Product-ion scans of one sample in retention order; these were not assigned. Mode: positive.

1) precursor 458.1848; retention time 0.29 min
strong (>30%): 116.0688
medium (5-30%): 362.0948 118.0842 144.0987 247.0636 148.0685 150.0909
weak (<5%): 207.1093 438.1511 117.0764 393.1694 120.0643 153.0388 363.0974 368.1053 369.0613 345.1314 215.0364

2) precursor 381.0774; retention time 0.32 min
strong (>30%): 381.0785
medium (5-30%): 116.0726 379.1498 363.0161 268.0937 296.0500 168.0976 231.0185 272.1346 230.9484 206.0848 232.0351 146.0769 158.0632 221.0658 231.0778 241.1508 284.0806

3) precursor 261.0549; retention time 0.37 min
strong (>30%): 261.0550
medium (5-30%): 109.1122 228.0479 243.0438 144.0208 195.9950 251.0290 194.1993 172.9537 98.9840 160.0012 110.0195 216.0922 90.9457 177.0526 144.1061 236.9917 147.0770

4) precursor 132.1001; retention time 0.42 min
strong (>30%): 132.0994 86.0942
medium (5-30%): 129.0397 84.0422 84.9562
weak (<5%): 119.9500

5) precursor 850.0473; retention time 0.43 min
strong (>30%): 807.9997
medium (5-30%): 254.9687 808.9963 675.9847 187.0797 543.9730 236.9592 319.9258 480.8641 633.9453 316.9348 368.9788 231.0818 362.9923 583.8419 583.9874 397.0135 541.0125

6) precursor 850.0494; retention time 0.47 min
strong (>30%): 807.9993
medium (5-30%): 809.0053 317.9332 850.0427 560.9850 245.9323 250.8954 675.9675 583.9681 147.1129 155.9804 524.8516 676.0072 234.9621 565.1349 479.1254 248.9243 491.9898

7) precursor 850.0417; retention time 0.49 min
strong (>30%): 808.0034
medium (5-30%): 809.0167 850.0394 563.9681 365.1067 236.9535 287.9968 84.0779 297.0900 431.9452 633.9054 276.0177 299.9291
weak (<5%): 643.0787 662.7839 686.6022 154.9964 247.9355

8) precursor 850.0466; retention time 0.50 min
strong (>30%): 807.9993
medium (5-30%): 675.9980 809.0104 523.9355 471.9677 635.9566 248.9103 432.9401 246.9189 328.9574 701.4026 349.1130 357.8062 234.9645 460.9782 500.9872 813.7236 221.9385

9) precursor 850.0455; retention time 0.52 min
strong (>30%): 808.0018
medium (5-30%): 359.9431 245.9392 183.9537 655.9650 693.9797 680.0207 199.0633 332.8618 297.9304 495.8776 500.7183 322.0857 225.9291 317.9719 377.1007 787.9847 806.4899

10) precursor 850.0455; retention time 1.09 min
strong (>30%): 807.9988
medium (5-30%): 850.0511 809.0078 515.4718 718.0552 197.0318 411.1142 255.9695 271.9261 380.0516 504.0511 583.9604 337.0469 520.8837 685.0314 612.3712 511.0648 310.1082

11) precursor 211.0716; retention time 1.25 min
strong (>30%): 211.0731
medium (5-30%): 126.0092 112.0280 147.0508 127.0097 128.0093 202.0535 167.1106 195.1202 192.1024

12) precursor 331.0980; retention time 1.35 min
strong (>30%): 105.0313 297.0635 331.0965
medium (5-30%): 147.0211 123.0396 279.0658 110.9746 287.1107 167.0663 251.0469 274.0220 322.9869 103.0341 165.0422 265.0622 311.1029 215.0244 101.0249

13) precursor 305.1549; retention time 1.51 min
strong (>30%): 303.1027 305.1593
medium (5-30%): 285.0923 123.0443 177.0488 300.9819 287.9730 105.0338 144.0802 190.9583 303.1454 219.9599 259.0428 145.0250 90.9438 113.0502 132.9578 144.9591

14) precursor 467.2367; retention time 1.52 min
strong (>30%): 467.2362
medium (5-30%): 160.0738 220.0950
weak (<5%): 202.0867 465.2349 185.0833 125.0515 383.1297 145.0277 215.1362 163.0414 205.1272 117.0558 293.0381 143.0709 177.0545 187.0939 324.1425

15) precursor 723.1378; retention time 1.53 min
strong (>30%): 409.0730 177.0527 233.0238 410.0809
medium (5-30%): 199.0363 411.0752 337.0504 570.1035 338.0539 124.9895 220.9647 179.0635 178.0614 582.2408 393.0363 406.1600 291.9866 315.0386

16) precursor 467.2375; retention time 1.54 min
strong (>30%): 467.2368
medium (5-30%): 160.0748 465.2154
weak (<5%): 266.0959 307.1289 145.0466 414.0651 177.0580 132.0783 227.0479 115.0695 227.0928 339.0493 178.9964 275.0133 282.9998 115.0384 201.1003

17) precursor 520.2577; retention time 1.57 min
strong (>30%): 341.1767 520.2604
medium (5-30%): 342.1801 103.0367 363.1612 133.0848 87.0408 207.0598 147.0429 343.1841
weak (<5%): 83.0487 177.1078 498.4831 273.0689 89.0564 341.1357 507.4728 207.1329

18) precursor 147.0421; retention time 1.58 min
strong (>30%): 147.0425
medium (5-30%): 91.0534 129.0880 130.0069
weak (<5%): 117.0660

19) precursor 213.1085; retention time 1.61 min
strong (>30%): 213.1092
medium (5-30%): 195.1228

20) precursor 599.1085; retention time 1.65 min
strong (>30%): 177.0558
medium (5-30%): 287.0422 145.0257 291.0077 178.0632 119.0323 223.0767 296.1066 181.0882 243.1086 149.0558 193.0110 400.1078 369.1125 150.0501 309.0098 436.1170 441.1183

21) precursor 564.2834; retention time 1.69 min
strong (>30%): 385.2117 564.2810 177.0533 291.0307
medium (5-30%): 349.1820 407.2076 150.0193 207.0618 319.1444 386.2077 301.1028 410.1813 265.0983 371.0491 562.5109 293.0816 109.0110 172.0615

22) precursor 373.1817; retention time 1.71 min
strong (>30%): 373.1861 147.0430 371.1706
medium (5-30%): 177.0545 227.0165 187.1107 145.0245 219.1307 355.1338 371.6760 235.1161 234.0643 107.0516 269.0312 181.0789 190.9623 290.9994 137.9873

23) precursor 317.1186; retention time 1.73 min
strong (>30%): 317.1188
medium (5-30%): 233.0196 170.9895 150.9701 163.0748 304.9477 105.0239 216.0822 252.0505 302.1261 259.1068 119.0339 301.1195
weak (<5%): 207.9674 178.0800 252.9830

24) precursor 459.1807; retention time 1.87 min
strong (>30%): 459.1820 457.1857 289.0524
medium (5-30%): 413.1793 120.0671 287.0567 269.0891 278.1158 441.2061 282.1644 352.2160 414.1702 271.0945 119.0675 260.9993 367.1308 370.1458 145.0454

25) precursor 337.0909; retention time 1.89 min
strong (>30%): 337.0923
medium (5-30%): 271.1157 147.1447 210.0932 247.1162 163.0505 267.0037 335.0741 255.0851 109.0290 155.1051 187.1453 269.0187
weak (<5%): 186.1237 266.0630

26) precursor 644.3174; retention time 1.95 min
strong (>30%): 644.3204 641.2620 481.2595 555.2506
medium (5-30%): 407.0665 563.2258 204.0142 179.0735 197.0727 629.0505 527.1109 629.1351 380.0738 597.2946 630.1676 339.1873 461.0984 507.1142

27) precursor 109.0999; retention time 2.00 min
strong (>30%): 109.0997
medium (5-30%): 96.0089 86.0050
weak (<5%): 97.0169

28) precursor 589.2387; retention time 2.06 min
strong (>30%): 589.2414
medium (5-30%): 273.1046 351.1142 207.0655 369.0861 355.0351 217.0535 489.1432 519.2068 192.0039 315.9901 244.8222 439.0765 466.0466 518.0623 195.1143 219.0154 384.0442

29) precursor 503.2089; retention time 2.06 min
strong (>30%): 207.0589
medium (5-30%): 175.0372 242.1210 177.0520 321.1934 482.1621 191.1428 318.1037 458.2432 177.1098 208.0730 225.0741 279.1185 385.0359 199.1092 462.0089 223.1352 268.0602

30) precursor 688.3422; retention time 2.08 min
strong (>30%): 688.3517 685.2855 641.2949 643.3101
medium (5-30%): 516.2121 387.1115 599.2950 642.2948 686.2996 185.0763 244.0968 515.6724 393.1212 303.0635 140.0651 437.2270 222.0717 418.9814

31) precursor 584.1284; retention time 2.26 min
strong (>30%): 313.0694 518.1008 405.0472 455.0974 415.0914 584.1204 335.0499 437.0789 458.0851 387.0105 388.0397 416.1001 367.0761 581.1765 296.1034 520.0859 518.6236 355.0924

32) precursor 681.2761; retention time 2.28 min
strong (>30%): 319.1279 337.1389 301.1202 259.1032 361.0881 204.0628 345.1404
medium (5-30%): 320.1282 199.1476 338.1411 501.1169 160.0827 663.2303 252.1089 457.0109 293.1684 302.1229 192.0699

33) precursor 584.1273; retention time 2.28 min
strong (>30%): 406.0392 584.1220 437.0781 466.1090 153.0188 418.6585 337.0685 297.0640 400.1642 495.6662 510.1343 368.0836 397.0853 518.6126 416.0957 301.1166 453.0757 544.2075

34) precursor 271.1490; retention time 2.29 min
strong (>30%): 271.1484
weak (<5%): 219.0881 253.1148 254.1184 261.0988 93.0698 158.9942 167.0972 211.1217 252.0960 243.0740 142.0569 191.9481

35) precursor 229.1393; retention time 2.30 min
strong (>30%): 229.1406
medium (5-30%): 182.1951 98.9736 193.1189 131.9722 227.0622 163.9361 181.9455 165.0052 134.0023 202.9800 204.9696

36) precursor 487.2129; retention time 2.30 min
strong (>30%): 487.2130
medium (5-30%): 239.1282 441.1400 122.1061 273.1479 163.0847 433.1647 108.0532 324.9481 172.0361 191.1359 238.9925 138.1275 329.1443 444.0971 219.0950 109.0275 138.9797

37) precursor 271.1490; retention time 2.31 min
strong (>30%): 271.1468
weak (<5%): 151.0390 220.0046 183.0771 252.0962 247.0849 249.0262 234.9906 176.0702 237.0166 166.9724 238.0898 267.0020 268.0578 134.1011 245.0124 248.1129 152.9173

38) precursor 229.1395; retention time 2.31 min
strong (>30%): 229.1381
medium (5-30%): 181.9486 163.9466 178.9311 124.9543 159.9673 168.1005 186.9633 142.9965 145.1211

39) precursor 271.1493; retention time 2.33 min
strong (>30%): 271.1497
medium (5-30%): 111.0189 252.0890 219.1429 219.1787 95.0862 183.1039 255.9864
weak (<5%): 147.0652 146.0042 247.0886 173.1335 235.0146

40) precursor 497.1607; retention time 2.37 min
strong (>30%): 497.1667
medium (5-30%): 495.2854 495.1477 411.1066 211.1662 375.1010 458.0773 233.0360 133.0139 200.1299 392.0642 438.1030 176.0324 229.9883 196.9900 229.1210 247.1021 328.9943

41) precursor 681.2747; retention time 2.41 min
strong (>30%): 337.1349 319.1242 259.1030 301.1200
medium (5-30%): 320.1293 664.2731 204.0638 260.1066 663.2661 191.1443 214.0902 140.0704 516.1951 434.5216 651.1188 247.1088 339.1487 200.0797

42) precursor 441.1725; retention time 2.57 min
strong (>30%): 441.1765
medium (5-30%): 315.1676 423.1552 299.1198 289.0494 397.1891 355.1722 439.2509 218.0555 344.0696 154.0852 234.2018 193.1169 180.0449 308.0688 265.0731 353.0852 219.0168

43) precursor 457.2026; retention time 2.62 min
strong (>30%): 457.2035
medium (5-30%): 328.1188 191.1394 455.1789 299.1173 298.1402 317.1320 318.1145 193.1622 281.1223 119.0482 455.2153
weak (<5%): 127.0357 424.1864 311.1183 210.1535 299.1426 214.1018

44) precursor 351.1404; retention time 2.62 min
strong (>30%): 247.1254 351.1383 265.1419
medium (5-30%): 126.9975 248.1319 247.1841 83.0826 160.9555 309.1516 308.1555 225.0364 332.1440 333.1394 246.0679 201.8643 147.0441 158.9982 167.0049

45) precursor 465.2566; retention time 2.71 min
strong (>30%): 465.2556
medium (5-30%): 160.0762 420.2049 149.0953
weak (<5%): 173.0962 148.0778 301.0691 132.9768 317.1196 165.0091 412.4197 463.1276 107.0840 135.1145 169.0831 265.0853 445.1792 117.0919

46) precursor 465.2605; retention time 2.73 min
strong (>30%): 465.2596
medium (5-30%): 109.0921 311.1420 325.0652 282.0658 407.2054 301.0634 384.2413 266.1286 217.1550 353.9436 384.1063 446.1341 420.2030 302.1205 163.1265 378.1634 161.0623

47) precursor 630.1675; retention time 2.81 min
strong (>30%): 301.0685 303.0848 463.1292
medium (5-30%): 393.0503 449.1450 630.1689 137.0629 609.1785 375.0275 465.1416 304.0843 85.0275 302.0733 331.0971 286.0470 360.0139 476.1163 450.1506

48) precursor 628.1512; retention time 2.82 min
strong (>30%): 301.0697 303.0864 463.1277
medium (5-30%): 375.0366 393.0441 625.3313 153.0158 149.0917 465.1346 139.0748 129.0569 302.0663 609.1693 322.9811 419.2779 428.1454 341.2751 611.2198

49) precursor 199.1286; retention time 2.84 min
strong (>30%): 199.1306
medium (5-30%): 176.9647 174.9576 140.0689
weak (<5%): 119.0834

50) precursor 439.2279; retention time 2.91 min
strong (>30%): 439.2215
medium (5-30%): 203.0587 145.0469 283.1149 259.1702 201.0339 136.9301 154.1268 166.0755 401.1987 269.0126 321.1223 221.1557 261.1778 270.9850 437.1966 227.1377 233.0808

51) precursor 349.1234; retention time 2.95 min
strong (>30%): 349.1272
medium (5-30%): 245.1095 326.0662 347.0751 164.0673 213.1140 133.0732 127.0010 182.0798 317.0163 347.1321 303.0473 149.0566 191.0103 284.9477 178.0648 318.9793 189.0510

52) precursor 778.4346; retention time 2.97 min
strong (>30%): 778.4352
medium (5-30%): 750.4487 351.2191 693.9870 237.1340
weak (<5%): 207.0596 577.2833 578.2826 175.0391 254.1615 679.4097 199.0933 254.0985 673.9119 751.4285 349.0856 165.0810 228.1746

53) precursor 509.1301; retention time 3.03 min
strong (>30%): 494.1766
medium (5-30%): 191.0794 307.1263 389.1583 324.1544 495.2064 433.1651 189.0377 507.2746 451.1724 233.1803 390.1820 409.1298 450.4950 415.0860 507.0822 478.1317 200.1261

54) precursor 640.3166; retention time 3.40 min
strong (>30%): 281.1726
medium (5-30%): 483.2162 282.1771 207.1344 331.0789 299.1919 161.1310 569.7901 171.1171 456.9842 461.2458 170.1291 369.1033
weak (<5%): 93.0629 203.0524 316.0621 329.1571 331.1183

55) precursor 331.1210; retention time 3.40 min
strong (>30%): 331.1243
medium (5-30%): 250.0888 251.0883 299.1201 201.0049 149.0592 156.0376 93.0678 116.9861 299.0925 147.0282 222.0832 109.0271 131.0037 181.0624 247.9342 245.0281 85.0308

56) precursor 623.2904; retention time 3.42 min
strong (>30%): 281.1730
medium (5-30%): 282.1724 281.2033 325.1255 207.1364 486.7185 307.0804 131.0442 323.2483 273.1138 202.1269 423.4934 299.0279 300.1848 555.2017 129.0188 175.0391 185.1217

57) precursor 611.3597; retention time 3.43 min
strong (>30%): 327.2854 291.2654 207.0613 307.2508
medium (5-30%): 279.2632 137.1315 123.1122 309.2765 149.1303 343.2764 505.1096 363.1819 295.2646 568.2332 181.1174 557.3122 575.3271 288.0675

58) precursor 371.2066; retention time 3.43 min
strong (>30%): 183.0892 361.1272 121.1065 319.0342 151.0051 103.0751 169.0603 316.1514 216.0148 313.9467 218.0179 227.1278 214.1696 368.0284

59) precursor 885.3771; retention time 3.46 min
strong (>30%): 885.3849 157.0957
medium (5-30%): 146.0594 385.1744 175.0405 866.4023 132.0503 227.1163 245.0902 281.1416 279.0331 334.1344 134.0601 165.0840 234.1121 252.1012 741.2567 170.0601

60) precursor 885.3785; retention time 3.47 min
strong (>30%): 885.3846
medium (5-30%): 330.1298 136.0708 385.1720 668.9677 327.1295 260.0981 146.1334 514.0317 261.1205 158.0921 355.1154 442.2035 493.1182 129.0687 177.0573 287.0988 303.1322

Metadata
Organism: Citrus sinensis
Acquired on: maXis 4G
Material: leaf
Extract: ethanol (100%)
Dataset: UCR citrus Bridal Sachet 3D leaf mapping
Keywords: citrus, orange, HLB, greening, leaf
Accession: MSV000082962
